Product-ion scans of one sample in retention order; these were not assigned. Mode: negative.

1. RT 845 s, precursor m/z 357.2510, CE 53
50.958; 247
91.991; 999
102.001; 275
111.038; 278
284.131; 406
314.169; 383
357.254; 368

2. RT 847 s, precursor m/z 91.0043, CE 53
50.957; 731
56.732; 705
75.266; 800
76.254; 999

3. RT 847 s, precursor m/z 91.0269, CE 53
53.142; 999
61.185; 914
63.472; 912

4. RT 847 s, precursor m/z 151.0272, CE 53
51.210; 364
53.300; 400
55.427; 368
75.573; 426
91.993; 650
108.022; 563
110.164; 392
111.400; 503
111.667; 419
151.027; 999

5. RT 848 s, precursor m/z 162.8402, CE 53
91.993; 999
104.995; 635
162.840; 960

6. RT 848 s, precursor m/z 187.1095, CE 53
64.775; 888
66.696; 900
70.411; 897
72.635; 957
110.714; 999

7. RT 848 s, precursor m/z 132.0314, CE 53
52.039; 547
55.707; 569
59.434; 509
61.409; 534
80.411; 504
88.041; 999
91.990; 660
119.200; 561
119.507; 596

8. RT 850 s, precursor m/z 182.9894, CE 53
68.996; 999
112.987; 257

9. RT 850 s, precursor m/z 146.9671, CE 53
61.988; 999

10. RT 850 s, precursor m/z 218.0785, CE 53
58.030; 534
73.041; 999
91.993; 336
134.053; 309
218.079; 294

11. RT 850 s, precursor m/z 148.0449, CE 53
63.502; 999

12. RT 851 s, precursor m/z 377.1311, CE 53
87.078; 781
90.108; 798
91.993; 824
212.029; 841
241.767; 816
260.328; 999
281.214; 829
338.891; 996

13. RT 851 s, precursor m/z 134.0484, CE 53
90.054; 278
91.991; 424
107.037; 288
116.008; 294
134.049; 999

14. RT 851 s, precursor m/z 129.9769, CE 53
61.988; 999
88.041; 187
91.993; 422
120.936; 124

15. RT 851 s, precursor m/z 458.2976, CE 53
91.991; 999
298.003; 258
409.697; 249
419.697; 241
458.302; 362

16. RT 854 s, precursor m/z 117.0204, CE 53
73.030; 999
91.992; 116
99.927; 102
117.021; 212

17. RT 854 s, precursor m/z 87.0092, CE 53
54.961; 746
65.570; 844
65.883; 999
76.789; 932
77.633; 885

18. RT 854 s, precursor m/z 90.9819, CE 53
56.275; 989
69.761; 999

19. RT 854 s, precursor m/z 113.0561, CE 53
68.996; 999
113.057; 35

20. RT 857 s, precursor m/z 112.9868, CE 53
68.996; 999
112.988; 36

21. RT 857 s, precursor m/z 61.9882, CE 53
61.988; 999

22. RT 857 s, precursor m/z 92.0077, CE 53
53.059; 829
57.894; 874
63.954; 915
64.049; 827
71.016; 899
78.003; 845
81.084; 891
85.888; 964
88.117; 999
88.999; 876

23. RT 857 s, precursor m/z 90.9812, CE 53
64.021; 803
77.407; 999

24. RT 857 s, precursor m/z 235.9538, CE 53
61.988; 999
83.015; 45
91.989; 150
91.995; 86
99.040; 48
114.108; 50

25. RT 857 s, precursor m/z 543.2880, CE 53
88.041; 861
283.135; 591
290.187; 539
543.291; 999

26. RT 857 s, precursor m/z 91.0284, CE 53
50.642; 757
51.393; 836
56.688; 772
57.242; 791
79.266; 999
83.713; 802

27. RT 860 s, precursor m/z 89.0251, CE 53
60.962; 17
71.014; 28
71.933; 18
89.025; 999

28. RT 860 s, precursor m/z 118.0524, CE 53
63.955; 118
72.009; 423
74.025; 999
84.117; 142
118.052; 270

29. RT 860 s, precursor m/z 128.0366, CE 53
50.274; 127
61.449; 136
65.300; 117
65.819; 122
67.287; 122
77.761; 137
98.681; 135
124.403; 139
128.037; 999

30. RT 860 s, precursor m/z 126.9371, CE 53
65.029; 73
82.947; 999
91.940; 86

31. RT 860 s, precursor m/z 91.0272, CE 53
54.355; 882
67.446; 999

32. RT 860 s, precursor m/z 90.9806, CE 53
51.543; 789
55.085; 816
63.416; 859
81.163; 999

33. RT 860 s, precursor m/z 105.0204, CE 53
59.014; 999
91.989; 161
91.995; 126
105.021; 143

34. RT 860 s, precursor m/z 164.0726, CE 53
60.073; 550
88.088; 572
88.093; 702
147.048; 732
164.072; 999

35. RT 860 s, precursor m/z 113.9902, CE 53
59.431; 562
68.996; 999
69.999; 865
77.362; 614
84.149; 579
91.992; 785

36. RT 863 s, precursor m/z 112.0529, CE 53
51.380; 11
70.917; 13
78.796; 15
82.110; 12
112.053; 999

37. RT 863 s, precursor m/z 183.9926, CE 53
60.911; 83
68.996; 999
69.999; 478
112.987; 140
113.990; 278
151.130; 76

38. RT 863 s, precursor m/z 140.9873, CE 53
59.248; 342
61.719; 374
62.161; 326
84.688; 435
90.605; 401
91.991; 999
97.939; 394
112.332; 364

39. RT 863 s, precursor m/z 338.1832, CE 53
57.905; 343
78.093; 409
81.047; 501
91.991; 992
110.074; 999
310.712; 467
338.186; 664

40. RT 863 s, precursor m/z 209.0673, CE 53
53.478; 453
53.730; 429
58.570; 610
58.955; 552
75.199; 542
91.993; 999
103.706; 545

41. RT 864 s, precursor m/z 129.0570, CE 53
54.078; 180
54.814; 174
64.784; 199
66.101; 181
71.225; 185
84.944; 999
91.992; 475
102.743; 234
112.434; 201
118.355; 200

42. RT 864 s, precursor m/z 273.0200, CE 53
68.996; 999
87.871; 325
88.891; 348
91.989; 692
145.960; 399
177.223; 320
216.753; 346
262.280; 395

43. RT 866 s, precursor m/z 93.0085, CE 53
58.070; 522
65.015; 788
93.010; 999

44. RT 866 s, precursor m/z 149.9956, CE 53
50.212; 708
61.120; 699
66.799; 957
77.030; 999
86.587; 772

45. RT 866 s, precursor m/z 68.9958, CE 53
59.415; 999
66.193; 952
67.344; 921

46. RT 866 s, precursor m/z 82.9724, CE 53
50.352; 717
52.277; 809
57.204; 900
59.392; 903
67.371; 878
74.131; 931
75.524; 999

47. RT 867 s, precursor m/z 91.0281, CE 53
53.997; 790
54.058; 822
61.056; 999
75.944; 790

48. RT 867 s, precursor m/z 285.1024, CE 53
126.834; 463
169.139; 532
207.050; 517
283.048; 546
285.103; 999

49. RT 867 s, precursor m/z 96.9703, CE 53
57.079; 47
78.959; 999
79.958; 378

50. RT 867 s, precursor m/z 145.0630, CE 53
94.303; 999
112.907; 777
113.173; 973

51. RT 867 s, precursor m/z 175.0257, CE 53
54.930; 503
78.658; 547
87.009; 999
91.992; 986
97.380; 626
98.555; 563
105.271; 541
110.391; 570
126.582; 680
156.544; 798

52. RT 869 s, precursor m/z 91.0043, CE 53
51.186; 734
51.658; 630
61.997; 646
64.656; 731
80.000; 999

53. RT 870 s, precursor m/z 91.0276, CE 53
50.535; 775
57.824; 816
59.911; 999
69.597; 904
72.503; 895

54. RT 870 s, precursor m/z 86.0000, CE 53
86.000; 999

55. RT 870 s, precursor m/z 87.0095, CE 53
55.261; 761
71.648; 830
78.227; 999
83.152; 718

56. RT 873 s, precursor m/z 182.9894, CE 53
68.996; 999
112.987; 250

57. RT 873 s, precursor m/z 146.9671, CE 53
50.079; 109
52.039; 107
61.988; 999
67.069; 123
91.988; 155
91.993; 311

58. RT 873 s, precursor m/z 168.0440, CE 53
78.959; 999

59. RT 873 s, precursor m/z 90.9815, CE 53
83.669; 999

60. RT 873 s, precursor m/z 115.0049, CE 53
55.763; 557
63.235; 542
68.847; 591
82.278; 640
82.943; 665
91.992; 999

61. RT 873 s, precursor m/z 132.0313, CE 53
55.926; 227
56.076; 246
57.943; 276
88.041; 999
91.991; 762
132.031; 410

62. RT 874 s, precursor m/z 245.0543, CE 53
53.519; 56
55.713; 58
61.988; 999
88.548; 61
91.989; 141
91.995; 98
148.281; 72
148.717; 79

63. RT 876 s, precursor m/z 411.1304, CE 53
78.959; 999
135.989; 54
147.824; 56
199.065; 60

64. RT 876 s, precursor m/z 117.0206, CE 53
50.854; 77
73.030; 999
117.021; 347

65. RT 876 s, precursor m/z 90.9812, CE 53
50.234; 800
50.628; 678
51.369; 739
51.484; 746
52.450; 904
60.660; 748
75.351; 797
81.936; 999

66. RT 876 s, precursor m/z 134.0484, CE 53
72.017; 260
91.094; 203
91.992; 315
107.038; 539
134.049; 999

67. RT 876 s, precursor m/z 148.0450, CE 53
57.042; 856
81.092; 827
91.989; 991
91.994; 999

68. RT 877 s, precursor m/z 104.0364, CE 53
55.893; 354
74.025; 999
91.988; 487
91.994; 672
104.037; 527

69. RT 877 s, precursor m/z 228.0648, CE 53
68.996; 999
69.033; 91
69.999; 309
78.959; 255
80.964; 191
88.024; 96
112.987; 195
121.011; 108
183.994; 115

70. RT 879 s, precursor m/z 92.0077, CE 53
53.709; 948
57.643; 941
67.172; 979
70.342; 942
81.666; 999
84.128; 928

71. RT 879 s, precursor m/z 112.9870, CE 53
68.996; 999
112.987; 33

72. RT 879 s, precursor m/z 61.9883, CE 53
61.988; 999

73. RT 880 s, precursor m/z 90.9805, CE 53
53.693; 999
57.945; 780
59.508; 859
73.437; 813
74.832; 817

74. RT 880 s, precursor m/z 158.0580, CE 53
51.869; 109
52.766; 106
75.822; 131
91.990; 277
91.995; 124
112.053; 999
132.180; 129
142.354; 121

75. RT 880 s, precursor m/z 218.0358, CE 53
51.919; 161
75.998; 137
78.960; 999
91.992; 362
101.932; 194
164.073; 152

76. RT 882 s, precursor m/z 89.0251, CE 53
53.996; 19
71.014; 46
87.009; 44
89.025; 999

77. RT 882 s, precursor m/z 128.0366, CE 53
51.384; 68
58.210; 66
93.106; 89
98.365; 88
105.606; 80
122.898; 98
128.037; 999

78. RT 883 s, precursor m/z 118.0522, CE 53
61.008; 101
72.009; 407
74.025; 999
91.990; 125
118.052; 428

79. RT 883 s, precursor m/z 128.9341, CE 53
54.073; 177
57.626; 154
72.546; 183
78.195; 170
83.838; 170
84.944; 999
87.336; 208
115.988; 198

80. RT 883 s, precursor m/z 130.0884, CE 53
61.988; 999
67.074; 219
88.041; 608
91.990; 558
120.138; 265
123.960; 246
130.089; 625

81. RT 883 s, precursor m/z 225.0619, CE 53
57.774; 764
62.885; 941
75.257; 831
86.705; 810
87.349; 829
91.991; 891
138.108; 999

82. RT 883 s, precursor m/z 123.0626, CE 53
59.230; 793
59.850; 599
70.096; 686
77.029; 999
93.329; 681
116.990; 721

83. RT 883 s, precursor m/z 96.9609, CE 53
62.086; 33
78.959; 492
79.958; 324
91.990; 34
96.961; 999

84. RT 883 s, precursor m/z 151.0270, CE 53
79.100; 666
93.030; 748
108.022; 753
151.028; 999

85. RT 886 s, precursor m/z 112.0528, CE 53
69.009; 18
73.047; 16
77.062; 16
87.908; 18
91.992; 21
112.053; 999

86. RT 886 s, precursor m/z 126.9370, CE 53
54.100; 117
62.987; 91
68.222; 92
72.096; 104
79.559; 98
82.946; 999

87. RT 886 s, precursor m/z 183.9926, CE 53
68.996; 999
69.999; 359
91.989; 74
113.990; 138
115.959; 90
151.874; 98
158.090; 81

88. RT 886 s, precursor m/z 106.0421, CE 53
55.320; 191
68.644; 269
91.120; 250
91.991; 999

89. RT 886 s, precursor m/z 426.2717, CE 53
186.095; 598
242.152; 854
393.035; 635
426.272; 999

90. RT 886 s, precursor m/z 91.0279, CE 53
55.712; 978
65.710; 991
66.372; 953
78.966; 999

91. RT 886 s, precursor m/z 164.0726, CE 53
51.592; 722
53.330; 681
53.555; 774
80.214; 620
86.712; 710
91.992; 999
109.627; 645
142.198; 675
147.047; 782
160.461; 791

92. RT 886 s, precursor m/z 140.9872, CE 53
53.963; 731
55.810; 981
70.195; 997
76.267; 857
79.263; 845
81.329; 979
116.935; 955
126.915; 999

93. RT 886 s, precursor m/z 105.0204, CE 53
59.014; 999
60.552; 141
75.509; 136
76.432; 171
80.868; 145
99.281; 163
105.021; 241

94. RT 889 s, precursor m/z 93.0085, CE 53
70.223; 999
74.470; 955
87.990; 908

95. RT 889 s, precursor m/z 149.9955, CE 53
91.989; 870
105.898; 400
144.861; 479
149.996; 999

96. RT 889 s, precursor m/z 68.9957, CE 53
69.010; 999

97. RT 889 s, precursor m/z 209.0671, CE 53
52.272; 555
53.480; 613
64.833; 617
64.960; 557
80.435; 649
91.990; 999
168.140; 575

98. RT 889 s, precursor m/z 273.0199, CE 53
51.922; 185
68.996; 999
74.988; 186
89.025; 513
91.993; 314

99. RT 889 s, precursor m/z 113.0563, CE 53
68.996; 999
113.057; 31

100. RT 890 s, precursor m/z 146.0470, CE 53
53.925; 463
59.080; 509
80.061; 496
90.108; 489
102.057; 999

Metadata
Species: Mus musculus
MS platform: Thermo Q Exactive Orbitrap
Time: 4 h after injection
Material: duodenum intestinal content
Treatment: vehicle (saline)
Sample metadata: treatment group: Vehicle; chromatography: HILIC; Merck SeQuant ZIC-HILIC (150 x 2.1 mm, 5 µm); sample source: Intestinal content
Title: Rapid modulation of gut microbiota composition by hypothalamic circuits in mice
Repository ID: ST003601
